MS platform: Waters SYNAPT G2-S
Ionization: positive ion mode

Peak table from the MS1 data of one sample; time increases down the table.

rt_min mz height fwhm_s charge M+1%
12.55 170.131 3.4e2 33 - -
12.55 152.070 3.3e2 65 - -
12.55 608.386 2.8e2 72 - -
12.55 481.281 2.3e2 32 - -
12.61 170.093 1.1e3 129 - -
12.61 601.332 8.0e2 40 - -
12.61 296.295 7.1e2 78 - -
12.61 251.047 4.6e2 48 - -
12.61 170.117 4.0e2 73 - -
12.61 225.148 3.9e2 73 - -
12.61 325.213 3.6e2 40 - -
12.61 413.261 3.4e2 40 - -
12.61 122.957 1.8e2 16 - -
12.69 176.108 3.8e2 73 - -
12.69 208.133 2.7e2 69 - -
12.74 298.187 8.2e2 76 - -
12.74 294.207 7.0e2 33 - -
12.74 371.228 5.3e2 88 - -
12.74 324.324 4.2e2 76 - -
12.74 182.082 3.6e2 92 - -
12.74 285.334 3.6e2 61 - -
12.74 242.285 3.5e2 36 - -
12.74 237.159 3.4e2 73 - -
12.74 266.159 3.1e2 32 - -
12.74 191.020 2.8e2 40 - -
12.82 343.295 6.2e2 156 - -
12.82 445.262 5.6e2 177 - -
12.82 356.074 5.3e2 25 - -
12.82 280.189 4.3e2 52 - -
12.88 239.113 8.0e2 85 - -
12.88 146.981 5.9e2 23 - -
12.88 371.326 4.6e2 144 - -
12.88 722.496 3.8e2 28 - -
12.94 209.175 9.2e2 78 - -
12.94 375.002 6.6e2 40 - -
12.94 181.133 4.5e2 96 - -
12.94 838.227 3.7e2 89 - -
12.94 212.989 3.5e2 23 - -
12.94 710.197 3.5e2 65 - -
12.94 163.075 3.5e2 56 - -
12.94 212.165 3.4e2 137 - -
12.94 103.076 2.8e2 28 - -
13.02 751.228 7.1e2 121 - -
13.02 325.210 4.1e2 28 - -
13.02 196.878 3.5e2 45 - -
13.02 723.515 2.7e2 61 - -
13.08 178.004 4.9e2 101 - -
13.08 342.018 4.3e2 104 - -
13.08 348.156 4.1e2 32 - -
13.08 238.182 3.6e2 36 - -
13.08 219.187 3.5e2 84 - -
13.08 250.940 2.9e2 76 - -
13.16 763.220 8.7e2 76 - -
13.16 348.326 6.4e2 161 - -
13.16 180.103 4.8e2 32 - -
13.16 151.097 3.1e2 49 - -
13.16 399.357 3.0e2 36 - -
13.16 192.124 2.9e2 25 - -
13.21 297.217 9.1e2 162 - -
13.21 613.171 5.8e2 33 - -
13.21 111.092 4.5e2 212 - -
13.21 292.189 3.8e2 73 - -
13.21 750.522 3.3e2 92 - -
13.21 308.048 3.0e2 28 - -
13.29 600.466 4.1e2 68 - -
13.29 225.196 3.7e2 43 - -
13.29 133.103 3.6e2 48 - -
13.29 252.122 3.2e2 60 - -
13.29 185.130 2.1e2 40 - -
13.35 240.965 8.6e2 201 - -
13.35 418.047 5.7e2 137 - -
13.35 297.146 5.3e2 40 - -
13.35 298.022 5.2e2 89 - -
13.35 293.172 3.7e2 45 - -
13.35 171.978 3.7e2 153 - -
13.35 441.295 3.5e2 56 - -
13.35 151.113 3.1e2 48 - -
13.35 331.208 2.9e2 80 - -
13.35 256.263 2.5e2 33 - -
13.35 415.252 2.2e2 32 - -
13.41 241.236 7.2e2 225 - -
13.41 209.201 3.6e2 76 - -
13.41 153.861 3.5e2 71 - -
13.41 254.139 3.2e2 28 - -
13.41 107.086 3.0e2 20 - -
13.41 163.988 2.8e2 32 - -
13.41 246.180 2.7e2 28 - -
13.41 402.357 2.2e2 33 - -
13.49 457.271 6.2e2 214 - -
13.49 252.197 5.7e2 76 - -
13.49 413.265 5.0e2 124 - -
13.49 268.977 4.6e2 164 - -
13.49 119.089 4.5e2 229 - -
13.49 239.149 4.3e2 68 - -
13.49 324.326 4.2e2 206 - -
13.49 182.000 3.8e2 52 - -
13.49 249.196 3.7e2 65 - -
13.49 283.012 3.6e2 124 - -
13.49 198.918 3.6e2 136 - -
13.49 109.101 3.2e2 53 - -
